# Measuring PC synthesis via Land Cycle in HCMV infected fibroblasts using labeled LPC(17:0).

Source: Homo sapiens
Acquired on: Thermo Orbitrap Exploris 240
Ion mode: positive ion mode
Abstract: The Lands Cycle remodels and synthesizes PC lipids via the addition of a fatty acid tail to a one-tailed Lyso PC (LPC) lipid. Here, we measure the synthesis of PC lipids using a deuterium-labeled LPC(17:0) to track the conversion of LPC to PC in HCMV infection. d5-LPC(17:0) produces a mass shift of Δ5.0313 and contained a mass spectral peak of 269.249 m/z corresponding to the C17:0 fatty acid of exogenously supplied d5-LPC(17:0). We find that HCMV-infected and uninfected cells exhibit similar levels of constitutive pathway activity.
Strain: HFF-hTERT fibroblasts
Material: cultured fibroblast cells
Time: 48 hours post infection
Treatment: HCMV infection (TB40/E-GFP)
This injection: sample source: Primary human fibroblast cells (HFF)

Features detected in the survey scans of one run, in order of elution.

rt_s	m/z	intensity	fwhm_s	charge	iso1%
436	563.5033	8.5e5	7	-	-
436	1473.0686	4.6e5	4	-	-
436	830.5674	8.4e5	11	-	-
436	1525.1036	3.6e5	5	-	-
437	1512.1014	1.1e6	4	1	62
437	281.0511	1.1e6	5	-	-
437	896.6225	9.0e5	3	-	-
437	698.5115	7.4e5	4	-	-
437	962.6774	6.0e5	5	-	-
438	728.6032	1.1e6	2	-	-
438	1510.1663	9.7e5	10	-	-
438	1451.0896	5.9e5	6	-	-
438	812.6055	4.5e5	4	-	-
439	1530.1437	1.2e6	8	1	91
440	589.5185	8.7e5	6	-	-
440	1107.7604	7.5e5	4	-	-
440	802.5582	4.3e5	5	-	-
440	532.5083	3.6e5	4	-	-
440	1481.1350	1.2e6	8	1	65
440	840.5752	7.0e5	5	-	-
440	1106.7556	6.5e5	5	-	-
440	760.2208	6.2e5	3	-	-
440	1488.0988	6.2e5	8	-	-
440	1538.1139	6.0e5	3	-	-
441	370.3033	1.1e6	6	-	-
441	1460.0692	1.0e6	2	1	67
441	1524.1002	8.8e5	5	-	-
442	1277.8455	1.1e6	4	1	48
442	692.5226	7.8e5	7	-	-
443	563.4281	1.2e6	7	1	38
443	425.3626	1.1e6	6	-	-
443	600.5196	8.1e5	7	-	-
443	1480.1299	7.1e5	5	-	-
443	1484.0671	5.2e5	4	-	-
443	1550.1195	4.7e5	6	-	-
443	1526.1173	1.1e6	17	1	68
443	1489.1027	9.8e5	7	-	-
443	1529.1338	6.3e5	5	-	-
445	564.5158	8.8e5	3	-	-
445	1550.1977	8.8e5	6	-	-
445	934.6378	8.4e5	4	-	-
445	701.5304	7.8e5	10	-	-
446	1076.0323	1.0e6	4	-	-
446	264.2686	8.8e5	4	-	-
446	721.5830	5.2e5	4	-	-
447	1492.1279	1.0e6	3	-	-
447	1468.9251	1.0e6	6	1	96
447	1514.1147	8.4e5	14	-	-
447	743.5775	7.4e5	8	-	-
448	1442.0577	9.2e5	3	-	-
448	780.5904	9.1e5	13	-	-
448	722.5625	9.1e5	5	-	-
449	820.6417	1.1e6	10	-	-
449	1556.1635	1.1e6	7	1	93
449	774.0921	1.1e6	4	-	-
450	578.5222	1.1e6	4	-	-
450	772.0779	9.5e5	4	-	-
450	783.6364	9.4e5	10	-	-
451	1549.1942	1.1e6	12	-	-
451	1500.0999	9.7e5	6	-	-
452	1448.1050	1.0e6	4	-	-
452	1515.1498	1.0e6	4	1	102
452	710.5097	8.0e5	5	-	-
452	565.5664	1.2e6	5	-	-
453	1494.0869	1.1e6	3	1	117
453	1570.1787	6.6e5	5	-	-
453	559.4758	6.6e5	2	-	-
453	418.2589	5.6e5	10	-	-
454	1291.8625	1.1e6	4	-	-
454	1517.1410	9.5e5	8	-	-
454	546.5239	7.6e5	4	-	-
456	1552.1316	1.1e6	7	1	112
457	1578.2293	1.0e6	3	-	-
457	1597.1987	6.2e5	6	-	-
457	530.4413	8.3e5	13	-	-
458	1512.1009	9.5e5	4	-	-
458	1514.1110	8.2e5	7	-	-
458	824.5572	8.2e5	5	-	-
458	832.5822	1.1e6	8	-	-
458	1577.1356	9.1e5	4	-	-
458	1536.1047	8.1e5	5	-	-
458	1522.1104	5.4e5	7	-	-
459	670.5979	4.5e5	5	-	-
460	754.5733	6.7e5	4	-	-
460	771.6369	1.2e6	6	-	-
460	587.5071	4.6e5	6	-	-
461	574.5164	1.0e6	3	-	-
462	833.6746	1.0e6	5	-	-
462	1525.1331	9.2e5	5	-	-
462	1470.0849	8.8e5	3	1	97
462	830.6434	8.2e5	12	-	-
462	1326.8706	6.4e5	2	-	-
462	1496.0972	4.8e5	5	-	-
462	678.5424	4.6e5	4	-	-
462	860.6162	1.1e6	7	1	46
462	1488.0967	1.1e6	4	-	-
462	1469.1313	1.0e6	3	1	84
462	1348.8518	7.3e5	4	-	-
462	1502.1053	7.3e5	3	-	-
462	1122.7864	7.0e5	5	-	-
